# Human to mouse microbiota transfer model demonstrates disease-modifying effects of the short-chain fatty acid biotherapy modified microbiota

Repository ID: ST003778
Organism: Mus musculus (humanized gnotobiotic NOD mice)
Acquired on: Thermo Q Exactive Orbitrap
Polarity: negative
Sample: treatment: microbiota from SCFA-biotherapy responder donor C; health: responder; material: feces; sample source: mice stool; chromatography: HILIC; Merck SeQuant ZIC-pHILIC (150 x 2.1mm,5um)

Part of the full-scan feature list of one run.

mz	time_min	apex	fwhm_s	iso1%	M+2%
461.2489	3.06	9.6e6	17	55	-
865.5013	3.06	5.3e6	14	54	23
493.3348	3.09	1.0e7	16	37	-
491.3192	3.09	5.2e6	16	-	-
477.3037	3.11	8.4e6	16	36	-
738.5070	3.11	2.9e6	21	-	-
465.3037	3.13	5.2e7	18	31	6
479.3193	3.13	6.8e6	15	-	-
639.4953	3.13	3.0e6	18	-	-
509.3270	3.17	3.4e6	21	33	-
475.2884	3.17	3.1e6	18	43	-
483.3141	3.20	1.2e7	18	27	-
507.3135	3.20	5.7e6	17	-	-
481.2983	3.23	1.8e7	19	-	-
593.4772	3.23	3.0e6	16	-	-
331.2642	3.28	9.7e6	32	-	-
281.1964	3.28	6.5e6	10	-	-
281.2898	3.28	4.3e6	23	-	-
337.3107	3.28	3.7e6	30	-	-
297.2797	3.28	3.3e6	12	-	-
309.2797	3.29	2.3e7	54	-	-
552.3364	3.29	3.0e6	15	-	-
295.2638	3.31	5.8e6	42	-	-
307.2646	3.32	1.2e7	34	-	-
327.2326	3.34	2.0e8	40	26	-
283.2648	3.34	1.3e8	60	22	3
329.2489	3.34	4.9e7	39	-	-
310.2831	3.34	6.7e6	34	-	-
311.2954	3.34	5.8e6	15	-	-
511.3033	3.34	3.0e6	10	-	-
305.2486	3.35	5.5e7	38	-	-
281.2156	3.35	8.9e6	11	-	-
279.2739	3.37	7.2e6	43	-	-
560.4744	3.37	6.0e6	21	-	-
482.3013	3.37	5.8e6	26	-	-
309.2223	3.37	5.3e6	74	-	-
495.3090	3.37	4.2e6	15	-	-
281.2483	3.38	1.3e9	53	20	-
303.2327	3.38	1.2e8	39	25	-
301.2170	3.38	5.9e7	37	27	-
561.4878	3.38	1.8e7	27	38	-
493.2931	3.38	1.6e7	42	-	-
343.2274	3.38	6.3e6	26	-	-
325.1839	3.38	5.0e6	28	-	-
497.2912	3.38	4.1e6	6	-	-
551.3023	3.40	5.2e6	55	-	-
467.2762	3.40	4.7e6	42	-	-
327.2531	3.40	4.1e6	13	-	-
330.2521	3.41	1.2e7	28	-	-
563.5022	3.41	8.8e6	20	54	-
314.1193	3.41	8.7e6	7	-	-
465.2627	3.41	6.3e6	23	-	-
481.2593	3.41	4.4e6	20	-	-
279.2326	3.43	2.1e9	52	19	-
277.2171	3.43	2.2e8	41	-	-
267.2328	3.43	1.9e7	46	-	-
535.4719	3.43	9.5e6	24	-	-
308.2674	3.43	3.2e6	24	-	-
306.2516	3.44	1.4e7	39	-	-
634.5113	3.44	5.0e6	22	-	-
483.2713	3.46	6.0e6	29	-	-
243.2231	3.46	5.8e6	7	-	-
494.2960	3.46	5.5e6	33	-	-
557.4559	3.46	3.9e6	15	-	-
92.0655	3.46	2.8e6	29	-	-
254.2206	3.47	1.3e7	32	-	-
509.2877	3.47	1.2e7	43	-	-
637.5368	3.47	3.9e6	12	-	-
635.5234	3.49	8.7e6	24	43	-
536.4753	3.49	4.8e6	20	-	-
268.2361	3.49	4.3e6	32	-	-
609.5084	3.49	4.3e6	21	-	-
491.2773	3.49	3.2e6	23	-	-
241.2171	3.50	2.9e8	33	-	-
269.2485	3.50	2.0e7	42	26	-
279.2008	3.50	1.8e7	41	-	-
559.4724	3.50	1.7e7	19	-	-
315.1272	3.50	1.2e7	20	39	-
279.6141	3.50	9.5e6	6	-	-
281.2158	3.50	8.1e6	38	-	-
469.2561	3.50	6.8e6	33	45	-
507.2720	3.50	5.4e6	29	-	-
296.2313	3.50	5.0e6	27	-	-
285.2431	3.50	4.2e6	18	-	-
265.2168	3.50	3.8e6	33	-	-
521.4561	3.50	3.4e6	11	-	-
255.2327	3.52	6.9e8	46	17	2
227.2014	3.52	8.4e7	30	17	-
253.2171	3.52	7.8e7	32	-	-
278.2205	3.52	4.6e7	36	-	-
322.1166	3.52	2.4e7	20	28	-
279.2071	3.52	1.4e7	15	-	-
293.2119	3.52	1.4e7	26	29	-
453.2617	3.52	6.5e6	23	-	-
510.2899	3.52	5.0e6	34	-	-
275.2019	3.52	4.5e6	8	-	-
297.2432	3.53	5.9e7	29	21	-
299.2590	3.53	5.2e7	32	25	-
302.5987	3.53	7.8e6	14	-	-
282.2077	3.53	4.9e6	31	-	-
239.2015	3.53	4.3e6	32	-	-
495.3088	3.53	3.9e6	12	-	-
242.2205	3.55	5.1e7	36	-	-
281.1979	3.55	4.7e6	6	-	-
280.1156	3.55	4.3e6	6	-	-
295.2277	3.56	2.2e7	32	-	-
633.5087	3.56	9.1e6	27	-	-
537.4867	3.56	5.9e6	26	-	-
251.2016	3.56	4.3e6	28	-	-
289.6298	3.56	3.5e6	13	-	-
272.2313	3.56	3.1e6	27	-	-
255.2773	3.56	3.1e6	21	-	-
255.1964	3.56	2.9e6	14	-	-
213.1857	3.58	1.8e7	14	18	-
279.1910	3.58	8.7e6	33	-	-
281.2066	3.58	4.3e6	24	-	-
497.2928	3.58	3.6e6	13	-	-
554.3193	3.59	4.2e6	33	-	-
247.1348	3.59	4.0e6	30	-	-
225.1857	3.59	3.6e6	11	-	-
271.2278	3.61	1.6e7	19	-	-
269.2114	3.61	3.8e6	16	-	-
485.1771	3.61	3.5e6	35	-	-
382.1689	3.61	2.7e6	9	-	-
199.1700	3.64	1.0e7	14	-	-
293.1759	3.64	4.7e6	12	-	-
549.2880	3.64	2.8e6	18	-	-
320.2279	3.65	7.5e6	20	-	-
226.1119	3.65	5.0e6	21	-	-
355.2851	3.65	3.2e6	64	-	-
314.2416	3.67	9.4e6	21	-	-
488.2752	3.67	5.8e6	18	-	-
486.2236	3.68	5.8e6	21	-	-
327.2525	3.68	3.7e6	8	-	-
312.2284	3.68	3.2e6	17	-	-
289.1281	3.70	8.8e6	25	-	-
309.2068	3.70	4.3e6	23	-	-
263.1299	3.70	2.8e6	7	-	-
314.1192	3.70	2.8e6	26	-	-
313.2382	3.71	4.0e7	19	-	-
281.1305	3.71	2.0e7	16	-	-
316.1349	3.71	1.8e7	24	40	-
570.3158	3.71	2.9e6	23	-	-
320.7294	3.71	2.7e6	17	-	-
553.3191	3.73	8.6e6	28	-	-
279.1826	3.73	8.3e6	14	-	-
349.6919	3.73	4.1e6	14	-	-
464.3133	3.74	2.9e6	6	-	-
171.1388	3.76	4.7e6	8	-	-
281.2991	3.77	4.4e6	6	-	-
486.3296	3.77	3.5e6	18	-	-
323.1244	3.79	5.1e7	24	37	-
315.2540	3.79	2.1e7	16	20	-
255.1330	3.79	5.8e6	18	-	-
281.2737	3.79	4.7e6	15	-	-
322.7454	3.79	3.1e6	39	-	-
305.1757	3.79	2.9e6	11	-	-
524.2998	3.81	7.6e6	47	-	-
279.2929	3.81	6.2e6	7	-	-
281.2898	3.81	3.6e6	23	-	-
531.2997	3.82	1.2e7	26	32	-
311.2223	3.82	7.9e6	52	-	-
412.1791	3.82	5.2e6	20	-	-
279.2583	3.84	7.5e6	15	-	-
359.1891	3.84	4.1e6	17	-	-
247.1624	3.84	3.4e6	21	-	-
157.1232	3.85	1.4e7	13	-	-
255.2050	3.87	3.1e6	10	-	-
317.1346	3.87	2.7e6	26	-	-
496.2686	3.88	7.7e6	44	-	-
499.3021	3.88	2.9e6	17	-	-
507.3132	3.90	3.3e6	29	-	-
269.1757	3.90	3.2e6	24	-	-
499.2953	3.90	3.0e6	28	-	-
179.0910	3.91	6.1e6	20	-	-
584.3555	3.93	4.5e6	56	-	-
468.2369	3.93	3.5e6	16	-	-
498.2893	3.96	1.0e7	24	-	-
485.3265	3.96	8.0e6	62	-	-
325.2017	3.96	3.2e6	20	-	-
582.3400	3.97	4.0e6	41	-	-
482.2524	3.99	9.1e6	43	-	-
478.2933	3.99	4.7e6	40	-	-
275.1486	3.99	3.4e6	20	-	-
480.3085	4.00	5.4e6	57	-	-
566.2857	4.00	3.8e6	41	-	-
462.2981	4.02	3.8e6	53	-	-
282.6398	4.03	2.0e7	49	-	-
557.3285	4.03	3.3e6	27	-	-
287.2225	4.05	5.5e6	14	-	-
476.2776	4.05	4.3e6	42	-	-
395.1636	4.05	3.2e6	13	-	-
297.1128	4.06	6.8e6	45	-	-
436.2826	4.06	5.4e6	49	-	-
581.2776	4.06	3.7e6	43	-	-
187.0884	4.08	4.4e6	27	-	-
329.2318	4.09	1.1e7	20	19	-
279.2584	4.09	5.2e6	20	-	-
452.2778	4.11	3.2e7	48	-	-
331.2480	4.11	1.2e7	18	-	-
